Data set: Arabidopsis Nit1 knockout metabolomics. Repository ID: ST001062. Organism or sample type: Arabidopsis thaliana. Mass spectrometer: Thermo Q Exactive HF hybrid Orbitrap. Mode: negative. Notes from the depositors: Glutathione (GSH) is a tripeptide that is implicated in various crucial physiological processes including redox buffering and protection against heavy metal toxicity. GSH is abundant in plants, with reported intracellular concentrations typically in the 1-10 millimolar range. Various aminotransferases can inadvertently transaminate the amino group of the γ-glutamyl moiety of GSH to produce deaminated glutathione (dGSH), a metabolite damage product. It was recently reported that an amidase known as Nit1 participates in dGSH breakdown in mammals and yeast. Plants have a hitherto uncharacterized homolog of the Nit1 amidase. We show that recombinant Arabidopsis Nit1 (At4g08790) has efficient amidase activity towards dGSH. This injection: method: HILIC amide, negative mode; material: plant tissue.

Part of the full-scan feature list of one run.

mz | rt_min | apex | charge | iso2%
132.867 | 1.18 | 4.1e5 | - | -
208.969 | 1.19 | 2.6e6 | 1 | 9
419.067 | 1.19 | 6.0e5 | - | -
186.040 | 1.19 | 4.3e5 | - | -
127.003 | 1.19 | 3.7e5 | - | -
121.028 | 1.19 | 3.3e5 | - | -
129.055 | 1.19 | 2.8e5 | - | -
134.864 | 1.19 | 2.7e5 | - | -
108.019 | 1.20 | 1.2e6 | - | -
257.819 | 1.20 | 8.0e5 | - | -
187.860 | 1.20 | 6.0e5 | - | -
189.857 | 1.20 | 3.8e5 | - | -
151.039 | 1.20 | 4.0e5 | - | -
171.065 | 1.20 | 3.5e5 | - | -
414.051 | 1.20 | 3.2e5 | - | -
252.778 | 1.21 | 6.0e5 | - | -
334.094 | 1.21 | 5.6e5 | - | -
462.006 | 1.22 | 3.1e6 | 1 | -
327.932 | 1.22 | 1.0e6 | - | -
381.943 | 1.22 | 6.8e5 | - | -
436.649 | 1.23 | 4.1e6 | - | -
226.830 | 1.23 | 2.6e6 | - | -
380.714 | 1.23 | 2.4e6 | - | -
276.799 | 1.23 | 2.1e6 | - | -
327.907 | 1.23 | 1.6e6 | - | -
254.916 | 1.23 | 1.5e6 | - | -
563.554 | 1.23 | 1.1e6 | - | -
337.740 | 1.23 | 8.5e5 | - | -
531.629 | 1.23 | 7.7e5 | - | -
292.773 | 1.23 | 7.0e5 | - | -
438.650 | 1.23 | 6.9e5 | - | -
253.810 | 1.23 | 5.8e5 | - | -
434.654 | 1.23 | 3.6e5 | - | -
227.830 | 1.23 | 3.1e5 | - | -
255.833 | 1.23 | 2.8e5 | - | -
440.645 | 1.23 | 2.7e5 | - | -
296.953 | 1.23 | 2.7e5 | - | -
472.845 | 1.23 | 2.6e5 | - | -
316.739 | 1.23 | 2.4e6 | - | -
344.713 | 1.23 | 1.2e6 | - | -
471.618 | 1.23 | 8.1e5 | - | -
245.804 | 1.23 | 4.8e5 | - | -
198.004 | 1.23 | 4.1e5 | - | -
318.932 | 1.23 | 3.5e5 | - | -
313.839 | 1.23 | 3.2e5 | - | -
318.737 | 1.24 | 9.3e5 | - | -
213.963 | 1.24 | 9.2e5 | - | -
379.682 | 1.24 | 4.2e5 | - | -
346.711 | 1.24 | 4.2e5 | - | -
439.694 | 1.24 | 4.1e5 | - | -
196.976 | 1.24 | 3.6e5 | - | -
139.003 | 1.24 | 3.2e5 | - | -
371.732 | 1.24 | 3.1e5 | - | -
381.679 | 1.24 | 2.9e5 | - | -
293.070 | 1.25 | 1.2e6 | - | -
252.778 | 1.25 | 6.4e5 | - | -
167.038 | 1.25 | 6.2e5 | - | -
287.747 | 1.25 | 4.8e5 | - | -
171.065 | 1.25 | 4.3e5 | - | -
289.744 | 1.25 | 3.6e5 | - | -
347.758 | 1.25 | 3.5e5 | - | -
279.797 | 1.25 | 3.3e5 | - | -
229.144 | 1.25 | 2.5e5 | - | -
101.023 | 1.25 | 3.7e6 | 1 | -
91.002 | 1.25 | 1.9e6 | - | -
251.096 | 1.25 | 3.3e5 | - | -
226.978 | 1.26 | 2.6e6 | - | -
241.995 | 1.26 | 1.8e6 | - | -
215.019 | 1.26 | 1.6e6 | 1 | -
177.040 | 1.26 | 8.2e5 | - | -
261.025 | 1.26 | 7.2e5 | - | -
329.013 | 1.26 | 7.1e5 | - | -
314.013 | 1.26 | 3.5e5 | - | -
131.034 | 1.26 | 2.8e5 | - | -
283.111 | 1.26 | 2.6e5 | - | -
495.076 | 1.27 | 2.5e6 | - | -
185.035 | 1.27 | 1.3e6 | 1 | -
291.091 | 1.27 | 9.7e5 | - | -
819.528 | 1.27 | 5.9e5 | 1 | 24
127.039 | 1.27 | 5.7e5 | - | -
187.024 | 1.27 | 4.3e5 | - | -
289.020 | 1.27 | 3.1e5 | - | -
195.810 | 1.28 | 1.2e6 | - | -
508.995 | 1.28 | 5.2e5 | - | -
115.039 | 1.28 | 5.1e5 | - | -
427.088 | 1.28 | 3.7e5 | - | -
187.097 | 1.28 | 2.8e5 | - | -
381.083 | 1.28 | 3.3e6 | 1 | 3
129.018 | 1.28 | 3.2e6 | 1 | -
139.039 | 1.28 | 3.2e6 | 1 | -
236.005 | 1.28 | 2.5e6 | 1 | -
242.176 | 1.28 | 2.3e6 | 1 | -
417.060 | 1.28 | 2.1e6 | 1 | 30
791.497 | 1.28 | 2.0e6 | 1 | 18
210.982 | 1.28 | 1.7e6 | 1 | -
133.991 | 1.28 | 1.6e6 | - | -
300.922 | 1.28 | 1.3e6 | - | -
444.079 | 1.28 | 1.2e6 | 1 | -
173.008 | 1.28 | 9.6e5 | 1 | -
99.008 | 1.28 | 8.8e5 | - | -
169.013 | 1.28 | 7.0e5 | - | -
111.008 | 1.28 | 6.4e5 | - | -
215.129 | 1.28 | 5.3e5 | - | -
115.920 | 1.28 | 4.9e5 | - | -
85.028 | 1.28 | 4.8e5 | - | -
169.050 | 1.28 | 4.6e5 | - | -
198.040 | 1.28 | 4.4e5 | - | -
165.022 | 1.28 | 3.7e5 | - | -
395.063 | 1.28 | 3.5e5 | - | -
224.803 | 1.28 | 3.1e5 | - | -
71.013 | 1.28 | 3.0e5 | - | -
321.062 | 1.28 | 2.8e5 | 1 | -
275.041 | 1.28 | 2.6e5 | - | -
151.039 | 1.29 | 1.3e6 | 1 | -
221.045 | 1.29 | 7.2e5 | 1 | -
177.999 | 1.29 | 4.2e5 | - | -
781.468 | 1.29 | 2.6e5 | 1 | 38
122.035 | 1.30 | 9.8e5 | - | -
229.035 | 1.30 | 3.6e5 | - | -
180.015 | 1.31 | 1.2e6 | - | -
277.075 | 1.31 | 1.1e6 | 1 | -
154.998 | 1.31 | 6.6e5 | - | -
236.096 | 1.31 | 6.1e5 | - | -
185.008 | 1.31 | 5.6e5 | 1 | -
282.066 | 1.31 | 5.2e5 | - | -
157.050 | 1.31 | 4.0e5 | - | -
171.065 | 1.31 | 3.6e5 | - | -
224.953 | 1.32 | 1.9e6 | - | -
197.807 | 1.32 | 1.4e6 | 1 | 48
209.990 | 1.32 | 8.6e5 | - | -
252.900 | 1.32 | 7.3e5 | - | -
255.822 | 1.32 | 4.1e5 | - | -
257.819 | 1.32 | 3.9e5 | - | -
146.965 | 1.32 | 2.7e5 | - | -
128.982 | 1.32 | 3.1e6 | - | -
165.999 | 1.32 | 9.0e5 | - | -
201.113 | 1.32 | 7.6e5 | - | -
225.113 | 1.32 | 5.3e5 | 1 | -
228.160 | 1.32 | 4.3e5 | - | -
152.034 | 1.32 | 2.6e5 | - | -
126.952 | 1.33 | 1.9e6 | - | -
444.079 | 1.33 | 1.6e6 | 1 | -
495.076 | 1.33 | 6.2e5 | - | -
508.995 | 1.33 | 3.3e5 | - | -
417.060 | 1.34 | 3.9e6 | 1 | 33
381.083 | 1.34 | 2.7e6 | 1 | -
61.987 | 1.34 | 2.6e6 | - | -
427.088 | 1.34 | 2.2e6 | 1 | -
193.014 | 1.34 | 5.1e5 | - | -
198.113 | 1.34 | 4.2e5 | - | -
121.028 | 1.34 | 2.8e5 | - | -
281.067 | 1.34 | 2.5e5 | - | -
397.089 | 1.35 | 4.0e6 | 1 | -
243.054 | 1.35 | 5.9e5 | - | -
198.055 | 1.35 | 4.6e5 | 1 | -
242.046 | 1.35 | 4.3e5 | - | -
125.035 | 1.35 | 3.8e5 | - | -
234.077 | 1.35 | 3.5e5 | - | -
216.066 | 1.35 | 3.1e5 | - | -
279.091 | 1.36 | 3.5e6 | 1 | -
88.969 | 1.36 | 3.4e6 | - | -
138.055 | 1.36 | 2.7e6 | - | -
173.081 | 1.36 | 1.0e6 | - | -
126.904 | 1.36 | 9.8e5 | - | -
115.075 | 1.36 | 9.8e5 | - | -
159.065 | 1.36 | 8.1e5 | - | -
182.045 | 1.36 | 6.1e5 | - | -
132.867 | 1.36 | 5.6e5 | - | -
166.050 | 1.36 | 5.2e5 | - | -
139.006 | 1.36 | 4.4e5 | - | -
190.054 | 1.36 | 4.2e5 | 1 | -
155.034 | 1.36 | 4.0e5 | - | -
241.108 | 1.36 | 2.8e5 | - | -
117.018 | 1.37 | 2.6e6 | - | -
84.950 | 1.37 | 2.2e6 | - | -
177.040 | 1.37 | 2.1e6 | - | -
285.979 | 1.37 | 1.4e6 | - | -
72.992 | 1.37 | 1.4e6 | - | -
433.057 | 1.37 | 9.4e5 | - | -
240.019 | 1.37 | 6.2e5 | - | -
154.998 | 1.37 | 5.3e5 | - | -
112.998 | 1.37 | 4.6e5 | - | -
156.029 | 1.37 | 4.3e5 | - | -
113.023 | 1.37 | 3.3e5 | - | -
125.023 | 1.37 | 3.2e5 | - | -
215.092 | 1.37 | 3.0e5 | - | -
419.042 | 1.37 | 2.7e5 | - | -
200.020 | 1.37 | 4.2e6 | 1 | -
304.083 | 1.37 | 4.1e6 | 1 | -
115.002 | 1.37 | 3.9e6 | 1 | -
185.027 | 1.37 | 3.2e6 | - | -
187.024 | 1.37 | 1.9e6 | - | -
99.008 | 1.37 | 1.8e6 | - | -
112.985 | 1.37 | 1.7e6 | - | -
288.999 | 1.37 | 1.5e6 | - | -
207.012 | 1.37 | 1.5e6 | - | -
116.049 | 1.37 | 1.2e6 | - | -
210.008 | 1.37 | 1.2e6 | - | -
314.013 | 1.37 | 1.0e6 | - | -
313.057 | 1.37 | 9.2e5 | - | -
111.008 | 1.37 | 7.1e5 | - | -
145.013 | 1.37 | 6.7e5 | - | -
157.013 | 1.37 | 6.4e5 | - | -
142.998 | 1.37 | 6.0e5 | - | -
253.047 | 1.37 | 4.6e5 | - | -
84.008 | 1.37 | 3.6e5 | - | -
217.061 | 1.37 | 3.5e5 | - | -
256.046 | 1.37 | 2.7e5 | - | -
389.124 | 1.38 | 2.5e6 | 1 | -
429.104 | 1.38 | 2.0e6 | - | -
446.094 | 1.38 | 1.6e6 | - | -
419.135 | 1.38 | 1.5e6 | 1 | -
388.044 | 1.38 | 1.4e6 | - | -
383.099 | 1.38 | 1.2e6 | - | -
95.024 | 1.38 | 1.2e6 | - | -
373.020 | 1.38 | 5.9e5 | - | -
297.138 | 1.38 | 5.9e5 | - | -
281.140 | 1.38 | 4.7e5 | - | -
211.987 | 1.39 | 4.0e6 | 1 | 13
128.982 | 1.39 | 3.1e6 | 1 | 1
207.051 | 1.39 | 2.3e6 | 1 | -
172.097 | 1.39 | 7.1e5 | - | -
143.034 | 1.39 | 6.5e5 | - | -
144.029 | 1.39 | 6.5e5 | - | -
621.438 | 1.39 | 5.3e5 | - | -
197.022 | 1.39 | 4.8e5 | - | -
179.045 | 1.39 | 3.6e5 | - | -
251.041 | 1.39 | 3.1e5 | - | -
254.067 | 1.39 | 2.5e5 | - | -
245.030 | 1.39 | 2.1e6 | 1 | -
132.867 | 1.39 | 1.2e6 | - | -
187.860 | 1.39 | 1.2e6 | - | -
308.026 | 1.39 | 1.1e6 | 1 | -
274.984 | 1.39 | 1.1e6 | - | -
197.807 | 1.39 | 1.1e6 | - | -
320.062 | 1.39 | 9.9e5 | - | -
195.810 | 1.39 | 8.8e5 | - | -
160.841 | 1.39 | 8.7e5 | - | -
162.838 | 1.39 | 8.0e5 | - | -
189.857 | 1.39 | 7.4e5 | - | -
257.067 | 1.39 | 6.8e5 | - | -
190.928 | 1.39 | 5.7e5 | - | -
199.804 | 1.39 | 5.4e5 | - | -
146.938 | 1.39 | 4.8e5 | - | -
214.880 | 1.39 | 4.8e5 | - | -
204.051 | 1.39 | 4.6e5 | - | -
146.965 | 1.39 | 4.2e5 | - | -
382.129 | 1.39 | 3.1e5 | - | -
284.008 | 1.39 | 2.9e5 | - | -
308.063 | 1.40 | 1.1e6 | - | -
281.043 | 1.40 | 8.6e5 | - | -
190.062 | 1.40 | 3.2e5 | - | -
283.040 | 1.40 | 2.7e5 | - | -
654.169 | 1.41 | 6.9e5 | 1 | 9
82.953 | 1.42 | 8.1e5 | - | -
161.045 | 1.42 | 7.2e5 | 1 | -
254.982 | 1.43 | 2.6e6 | 1 | 4
101.023 | 1.43 | 1.7e6 | 1 | -
111.008 | 1.43 | 9.9e5 | 1 | -
231.931 | 1.43 | 7.8e5 | - | -
73.028 | 1.43 | 7.3e5 | - | -
281.007 | 1.43 | 5.9e5 | 1 | 28
743.488 | 1.43 | 5.9e5 | 1 | -
418.099 | 1.43 | 5.7e5 | 1 | -
126.904 | 1.43 | 3.9e5 | - | -
295.082 | 1.43 | 3.3e5 | 1 | -
226.996 | 1.43 | 3.2e5 | - | -
65.686 | 1.43 | 3.0e5 | - | -
401.109 | 1.43 | 2.9e5 | 1 | -
253.884 | 1.43 | 2.6e5 | - | -
98.024 | 1.44 | 1.2e6 | 1 | -
293.044 | 1.44 | 1.1e6 | - | -
82.953 | 1.44 | 7.7e5 | - | -
165.022 | 1.44 | 7.4e5 | 1 | -
391.080 | 1.44 | 4.9e5 | 1 | 34
295.040 | 1.44 | 3.4e5 | 1 | -
352.053 | 1.44 | 3.1e5 | - | -
415.049 | 1.44 | 2.8e5 | 1 | -
745.503 | 1.44 | 2.6e5 | 1 | -
157.050 | 1.46 | 2.6e5 | - | -
142.998 | 1.47 | 3.8e6 | 1 | 1
173.008 | 1.47 | 3.0e6 | 1 | 1
99.008 | 1.47 | 8.1e5 | 1 | -
115.920 | 1.47 | 6.3e5 | - | -
112.987 | 1.47 | 6.0e5 | - | -
236.005 | 1.47 | 4.4e5 | 1 | -
279.011 | 1.47 | 4.2e5 | 1 | -
61.987 | 1.48 | 3.5e6 | - | -
100.932 | 1.48 | 2.7e6 | - | -
277.123 | 1.48 | 1.1e6 | 1 | 5
239.031 | 1.48 | 9.5e5 | 1 | -
313.100 | 1.48 | 8.6e5 | 1 | 35
251.992 | 1.48 | 7.9e5 | 1 | 33
144.922 | 1.48 | 7.7e5 | - | -
132.867 | 1.48 | 7.6e5 | - | -
340.119 | 1.48 | 6.0e5 | 1 | -
216.015 | 1.48 | 5.8e5 | 1 | -
208.985 | 1.48 | 5.5e5 | 1 | -
113.023 | 1.48 | 5.2e5 | - | -
101.933 | 1.48 | 3.4e5 | - | -
302.027 | 1.48 | 2.9e5 | 1 | -
134.894 | 1.48 | 2.6e5 | - | -
111.044 | 1.51 | 3.8e6 | 1 | -
329.052 | 1.51 | 5.3e5 | 1 | -
61.987 | 1.51 | 3.5e6 | - | -
255.822 | 1.51 | 4.3e5 | - | -
257.819 | 1.51 | 4.1e5 | - | -
224.953 | 1.51 | 3.2e5 | - | -
138.055 | 1.51 | 2.9e5 | - | -
126.952 | 1.53 | 3.9e5 | - | -
178.036 | 1.54 | 2.0e6 | 1 | 9
173.081 | 1.54 | 4.5e5 | 1 | -
99.044 | 1.55 | 5.9e5 | 1 | -
83.024 | 1.55 | 2.6e5 | - | -
137.023 | 1.55 | 1.0e6 | 1 | -
144.044 | 1.55 | 7.4e5 | - | -
143.034 | 1.55 | 6.2e5 | 1 | -
71.013 | 1.55 | 4.6e5 | - | -
116.927 | 1.56 | 4.9e5 | - | -
139.050 | 1.56 | 4.2e5 | 1 | 7
145.050 | 1.57 | 7.0e5 | 1 | -
741.473 | 1.57 | 5.5e5 | 1 | -
173.020 | 1.58 | 7.5e5 | 1 | -
210.008 | 1.58 | 4.1e5 | 1 | 15
161.045 | 1.59 | 1.2e6 | 1 | -
197.022 | 1.59 | 4.3e5 | 1 | 29
82.953 | 1.60 | 3.3e6 | - | -
205.035 | 1.61 | 8.7e5 | 1 | -
72.992 | 1.61 | 6.2e5 | - | -
100.003 | 1.61 | 4.4e5 | - | -
164.020 | 1.61 | 3.8e5 | - | -
83.024 | 1.63 | 9.5e5 | 1 | 19
226.003 | 1.63 | 4.2e5 | - | -
315.030 | 1.63 | 3.0e5 | - | -
184.061 | 1.64 | 3.0e6 | 1 | -
129.018 | 1.64 | 1.9e6 | - | -
84.950 | 1.64 | 1.7e6 | - | -
186.113 | 1.64 | 5.7e5 | 1 | -
283.982 | 1.64 | 3.8e5 | 1 | 31
235.997 | 1.64 | 3.8e5 | 1 | 35
133.013 | 1.64 | 4.1e5 | - | -
115.003 | 1.65 | 3.7e6 | 1 | -
134.864 | 1.65 | 2.8e6 | - | -
71.013 | 1.65 | 7.1e5 | 1 | -
167.836 | 1.67 | 6.7e5 | - | -
171.831 | 1.67 | 4.1e5 | - | -
73.028 | 1.67 | 3.5e5 | - | -
136.862 | 1.68 | 2.8e6 | - | -
232.764 | 1.68 | 1.4e6 | - | -
98.906 | 1.68 | 1.1e6 | - | -
234.761 | 1.68 | 1.0e6 | - | -
180.923 | 1.68 | 9.2e5 | - | -
230.766 | 1.68 | 8.2e5 | - | -
182.921 | 1.68 | 5.9e5 | - | -
108.934 | 1.68 | 5.4e5 | - | -
223.798 | 1.68 | 4.1e5 | 1 | 48
100.904 | 1.68 | 4.0e5 | - | -
138.859 | 1.68 | 3.7e5 | - | -
236.759 | 1.68 | 3.3e5 | - | -
221.800 | 1.68 | 2.9e5 | - | -
175.024 | 1.68 | 2.0e6 | - | -
159.065 | 1.68 | 1.1e6 | 1 | -
169.833 | 1.68 | 7.6e5 | - | -
155.873 | 1.68 | 5.1e5 | - | -
157.871 | 1.68 | 3.2e5 | - | -
123.901 | 1.68 | 2.8e5 | - | -
61.987 | 1.70 | 3.8e6 | - | -
137.035 | 1.71 | 2.2e6 | 1 | -
196.025 | 1.71 | 1.3e6 | 1 | -
267.028 | 1.71 | 8.0e5 | 1 | 31
294.047 | 1.71 | 3.1e5 | 1 | -
93.045 | 1.72 | 3.0e5 | - | -
165.030 | 1.72 | 4.3e5 | 1 | -
116.927 | 1.73 | 5.4e5 | - | -
207.051 | 1.74 | 1.7e6 | 1 | 2
195.810 | 1.74 | 7.4e5 | - | -
100.932 | 1.75 | 2.0e6 | - | -
297.138 | 1.75 | 8.2e5 | 1 | -
144.922 | 1.75 | 5.6e5 | - | -
171.011 | 1.75 | 4.3e5 | 1 | -
179.055 | 1.75 | 3.4e5 | 1 | -
187.061 | 1.75 | 2.6e5 | 1 | -
116.927 | 1.76 | 5.3e5 | - | -
61.987 | 1.76 | 4.1e6 | - | -
320.078 | 1.76 | 5.0e5 | 1 | -
389.125 | 1.79 | 2.8e5 | 1 | -
323.135 | 1.81 | 3.5e5 | 1 | -
171.065 | 1.81 | 3.0e5 | - | -
129.018 | 1.82 | 1.6e6 | - | -
159.029 | 1.82 | 1.5e6 | 1 | -
142.998 | 1.82 | 5.6e5 | - | -
115.920 | 1.82 | 5.1e5 | - | -
208.985 | 1.82 | 5.0e5 | - | -
257.819 | 1.82 | 4.9e5 | - | -
255.822 | 1.82 | 4.9e5 | - | -
161.045 | 1.83 | 8.4e5 | 1 | -
237.061 | 1.84 | 3.7e6 | 1 | 2
227.033 | 1.84 | 3.0e6 | 1 | 32
191.055 | 1.84 | 1.6e6 | 1 | -
111.008 | 1.84 | 5.8e5 | - | -
